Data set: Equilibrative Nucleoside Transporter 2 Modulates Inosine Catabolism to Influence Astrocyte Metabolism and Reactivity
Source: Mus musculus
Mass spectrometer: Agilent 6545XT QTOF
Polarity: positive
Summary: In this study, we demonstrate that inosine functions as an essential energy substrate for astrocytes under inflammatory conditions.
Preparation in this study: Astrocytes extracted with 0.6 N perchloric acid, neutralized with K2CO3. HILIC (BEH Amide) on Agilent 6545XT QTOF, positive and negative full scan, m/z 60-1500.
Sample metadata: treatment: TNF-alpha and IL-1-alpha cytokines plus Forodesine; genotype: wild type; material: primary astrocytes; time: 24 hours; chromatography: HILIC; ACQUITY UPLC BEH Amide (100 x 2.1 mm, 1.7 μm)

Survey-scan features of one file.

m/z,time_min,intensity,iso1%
954.629,8.14,4.3e2,-
954.851,8.15,9.8e2,-
85.910,8.15,9.2e2,-
779.883,8.16,1.4e3,-
910.052,8.16,6.2e2,-
1071.459,8.17,1.3e3,-
956.737,8.17,6.1e2,-
1072.085,8.17,4.5e2,-
143.154,8.17,3.2e2,-
909.939,8.18,6.5e2,86
910.163,8.18,5.3e2,-
955.520,8.18,5.2e2,-
819.147,8.18,4.8e2,-
910.384,8.18,2.9e2,-
909.716,8.18,5.9e2,-
91.054,8.18,5.1e2,-
819.046,8.18,4.1e2,-
132.076,8.18,3.2e2,-
819.347,8.18,2.8e2,-
1074.582,8.19,4.5e2,-
1224.236,8.19,4.2e2,-
125.071,8.19,3.4e2,-
953.300,8.19,3.0e2,-
84.045,8.19,2.7e2,-
119.088,8.19,2.5e2,-
128.125,8.20,2.6e2,-
857.370,8.21,1.4e3,-
781.609,8.21,8.5e2,-
155.069,8.21,3.7e2,-
659.749,8.23,4.9e2,-
783.607,8.23,3.2e2,-
781.518,8.23,7.6e2,-
716.390,8.24,3.3e2,-
122.096,8.24,2.7e2,-
107.086,8.24,2.6e2,-
175.119,8.25,3.6e2,-
315.239,8.26,6.3e2,-
659.824,8.26,3.5e2,-
132.076,8.28,3.2e2,-
99.099,8.28,3.2e2,-
205.035,8.30,2.7e2,-
130.159,8.31,3.6e2,-
123.055,8.31,3.5e2,-
153.138,8.32,4.0e2,-
129.102,8.33,3.1e2,-
142.142,8.33,3.4e2,-
139.075,8.34,2.8e2,-
147.169,8.37,4.9e2,-
127.074,8.37,3.3e2,-
122.096,8.37,3.1e2,-
109.064,8.38,3.8e2,-
156.961,8.38,2.9e2,-
109.076,8.39,4.7e2,-
128.070,8.39,3.0e2,-
159.168,8.40,9.4e2,-
153.091,8.43,3.3e2,-
421.328,8.43,3.0e2,-
304.898,8.44,3.1e2,-
826.934,8.45,5.0e2,-
143.154,8.47,3.5e2,-
902.110,8.48,4.1e2,-
156.961,8.50,3.5e2,-
661.748,8.52,3.9e2,-
399.346,8.52,3.8e2,-
128.070,8.52,2.5e2,-
155.070,8.52,3.1e2,-
125.071,8.52,2.6e2,-
826.850,8.53,5.9e2,-
763.324,8.54,4.3e2,-
992.319,8.56,5.0e2,-
127.074,8.56,2.9e2,-
79.054,8.57,3.4e2,-
130.159,8.57,3.2e2,-
902.291,8.57,3.1e2,-
251.981,8.57,2.8e2,-
826.933,8.59,4.1e2,-
902.201,8.61,5.5e2,-
708.946,8.62,3.5e2,-
709.017,8.62,3.7e2,-
110.071,8.63,6.8e2,-
902.110,8.63,6.5e2,-
991.817,8.63,4.9e2,-
99.099,8.63,3.0e2,-
194.117,8.64,8.9e2,-
304.898,8.64,3.8e2,-
826.684,8.64,3.1e2,-
901.927,8.65,7.2e2,-
156.961,8.65,2.9e2,-
763.402,8.68,4.4e2,-
116.071,8.68,3.3e2,-
991.717,8.68,3.1e2,-
763.477,8.69,4.5e2,-
113.109,8.69,3.9e2,-
100.075,8.69,2.9e2,-
375.097,8.69,2.7e2,-
111.080,8.70,5.4e2,-
125.071,8.70,4.5e2,-
142.141,8.70,3.2e2,-
708.873,8.72,5.0e2,-
708.802,8.72,4.1e2,-
